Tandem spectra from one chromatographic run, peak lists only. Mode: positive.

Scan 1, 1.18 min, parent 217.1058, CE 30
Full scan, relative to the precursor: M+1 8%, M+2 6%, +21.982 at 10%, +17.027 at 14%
(79.092, 6) / (111.045, 18) / (147.031, 8) / (155.070, 25) / (173.081, 32) / (184.784, 8) / (217.106, 100)

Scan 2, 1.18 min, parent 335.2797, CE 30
(89.060, 100) / (92.104, 82) / (93.967, 59) / (134.946, 64) / (164.930, 66) / (180.190, 63)

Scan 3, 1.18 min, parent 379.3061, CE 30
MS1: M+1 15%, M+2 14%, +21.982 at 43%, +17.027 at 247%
(70.062, 77) / (93.015, 96) / (130.893, 82) / (136.078, 81) / (144.080, 84) / (147.151, 99) / (220.124, 100) / (254.208, 98) / (308.003, 87)

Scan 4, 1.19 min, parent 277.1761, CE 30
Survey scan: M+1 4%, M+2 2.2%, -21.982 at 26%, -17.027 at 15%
(66.072, 18) / (100.076, 65) / (109.102, 21) / (112.075, 25) / (115.011, 20) / (120.146, 20) / (127.029, 22) / (130.086, 58) / (158.824, 20) / (174.113, 67) /
(181.863, 23) / (199.052, 20) / (277.176, 100)

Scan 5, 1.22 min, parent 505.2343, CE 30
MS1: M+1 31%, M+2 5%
(59.061, 100) / (68.990, 10) / (143.104, 10) / (332.981, 10)

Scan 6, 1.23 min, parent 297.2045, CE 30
(87.032, 91) / (95.909, 93) / (143.859, 86) / (154.821, 92) / (292.841, 100)

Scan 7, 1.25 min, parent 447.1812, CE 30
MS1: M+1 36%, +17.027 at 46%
(59.061, 84) / (91.055, 100) / (92.103, 65) / (316.254, 43) / (403.095, 37)

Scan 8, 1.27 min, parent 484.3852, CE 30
(54.056, 30) / (67.929, 39) / (92.104, 100) / (133.086, 45) / (135.081, 53) / (209.118, 71) / (212.861, 37) / (239.136, 42)

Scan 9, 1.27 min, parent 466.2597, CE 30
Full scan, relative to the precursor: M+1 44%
(57.180, 33) / (63.533, 37) / (92.589, 35) / (95.682, 32) / (111.159, 34) / (129.122, 37) / (136.995, 33) / (153.260, 34) / (153.630, 34) / (191.107, 100) /
(287.556, 38)

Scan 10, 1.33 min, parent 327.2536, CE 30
(92.100, 55) / (92.105, 63) / (98.985, 100) / (129.055, 60) / (155.151, 37) / (192.800, 34) / (290.126, 41)

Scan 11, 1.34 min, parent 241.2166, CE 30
(92.104, 31) / (97.999, 11) / (98.976, 100) / (110.970, 12) / (116.986, 58) / (121.102, 14) / (134.997, 22) / (140.002, 13) / (183.856, 14) / (199.230, 12)

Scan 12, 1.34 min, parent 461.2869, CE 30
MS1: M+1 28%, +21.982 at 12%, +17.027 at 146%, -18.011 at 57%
(54.908, 30) / (59.061, 100) / (161.197, 43) / (161.986, 46) / (259.844, 40)

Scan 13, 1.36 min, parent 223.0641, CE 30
(92.104, 19) / (107.085, 16) / (140.815, 13) / (149.023, 100)

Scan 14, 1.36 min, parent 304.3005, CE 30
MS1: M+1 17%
(52.540, 25) / (94.917, 27) / (99.481, 40) / (161.244, 36) / (304.299, 100)

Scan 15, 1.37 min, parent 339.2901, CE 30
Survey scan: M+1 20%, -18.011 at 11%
(91.978, 50) / (95.086, 51) / (97.102, 72) / (109.102, 53) / (339.288, 100)

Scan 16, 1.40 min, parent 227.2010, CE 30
(58.031, 55) / (95.086, 75) / (97.102, 83) / (109.102, 77) / (121.102, 90) / (123.081, 100) / (227.200, 79)

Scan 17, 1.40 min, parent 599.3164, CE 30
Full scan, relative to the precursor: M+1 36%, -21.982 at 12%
(53.071, 25) / (59.061, 100) / (92.105, 49) / (111.885, 31) / (575.856, 31)

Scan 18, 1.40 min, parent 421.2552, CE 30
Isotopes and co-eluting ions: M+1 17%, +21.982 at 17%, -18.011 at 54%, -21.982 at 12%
(58.049, 21) / (59.061, 100) / (60.426, 23) / (96.738, 22) / (135.201, 23) / (165.734, 24) / (176.277, 24) / (243.823, 26)

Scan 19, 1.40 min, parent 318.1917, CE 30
(173.812, 74) / (245.809, 83) / (283.045, 100)

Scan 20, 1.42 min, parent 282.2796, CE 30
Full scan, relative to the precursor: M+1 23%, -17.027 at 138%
(52.712, 18) / (56.657, 15) / (64.531, 16) / (87.297, 20) / (92.105, 37) / (94.438, 21) / (223.311, 19) / (233.275, 20) / (282.278, 100)

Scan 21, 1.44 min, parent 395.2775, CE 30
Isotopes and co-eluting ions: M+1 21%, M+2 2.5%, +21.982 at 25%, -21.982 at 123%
(59.061, 17) / (59.960, 16) / (92.104, 40) / (94.973, 19) / (99.926, 20) / (145.115, 20) / (211.147, 20) / (370.940, 22) / (395.276, 100)

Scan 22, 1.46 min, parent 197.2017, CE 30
(95.994, 18) / (97.870, 16) / (100.113, 22) / (109.102, 22) / (123.081, 18) / (137.096, 24) / (138.100, 23) / (150.127, 16) / (172.181, 19) / (197.201, 100)

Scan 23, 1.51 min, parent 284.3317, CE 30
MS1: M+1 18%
(92.100, 6) / (92.105, 8) / (284.331, 100)

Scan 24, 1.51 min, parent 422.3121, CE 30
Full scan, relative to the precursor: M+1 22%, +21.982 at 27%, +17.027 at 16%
(66.038, 46) / (92.101, 69) / (92.106, 100) / (99.993, 48) / (123.118, 59) / (133.025, 62) / (285.207, 90) / (299.223, 74) / (313.238, 95)

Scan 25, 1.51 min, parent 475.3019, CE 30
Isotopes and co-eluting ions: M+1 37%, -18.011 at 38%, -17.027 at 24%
(59.061, 100) / (83.965, 23) / (162.900, 25) / (250.914, 23)

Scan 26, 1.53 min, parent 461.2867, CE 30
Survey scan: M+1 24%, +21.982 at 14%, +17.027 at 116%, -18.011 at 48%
(59.061, 100) / (80.032, 18) / (215.154, 25) / (229.207, 22)

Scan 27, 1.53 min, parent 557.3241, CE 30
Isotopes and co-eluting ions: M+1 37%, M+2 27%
(59.061, 100) / (63.062, 16) / (92.104, 16) / (123.078, 15) / (128.128, 14) / (194.085, 16) / (258.925, 18) / (275.784, 15) / (318.001, 14)

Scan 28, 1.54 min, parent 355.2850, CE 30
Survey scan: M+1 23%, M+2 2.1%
(57.071, 43) / (69.071, 47) / (71.086, 80) / (81.071, 72) / (83.086, 59) / (85.102, 34) / (95.086, 100) / (97.102, 53) / (103.076, 31) / (109.102, 64) /
(123.117, 30) / (141.128, 30) / (155.143, 47) / (355.284, 54)

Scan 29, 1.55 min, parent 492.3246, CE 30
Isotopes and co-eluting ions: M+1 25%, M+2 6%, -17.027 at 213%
(65.971, 25) / (88.113, 31) / (108.905, 29) / (117.946, 28) / (307.110, 37) / (363.172, 100)

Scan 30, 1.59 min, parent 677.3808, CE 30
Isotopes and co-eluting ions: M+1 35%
(59.061, 100) / (92.105, 33) / (108.071, 18) / (141.036, 20) / (363.702, 22) / (431.298, 23) / (536.752, 21) / (562.499, 23) / (626.506, 21) / (648.077, 20)

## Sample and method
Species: Homo sapiens
Instrument: Thermo Q Exactive Orbitrap
Extract: methanol
Strain: A375
Method: positive ion mode, C18 reversed phase
Material: melanoma cells
Sample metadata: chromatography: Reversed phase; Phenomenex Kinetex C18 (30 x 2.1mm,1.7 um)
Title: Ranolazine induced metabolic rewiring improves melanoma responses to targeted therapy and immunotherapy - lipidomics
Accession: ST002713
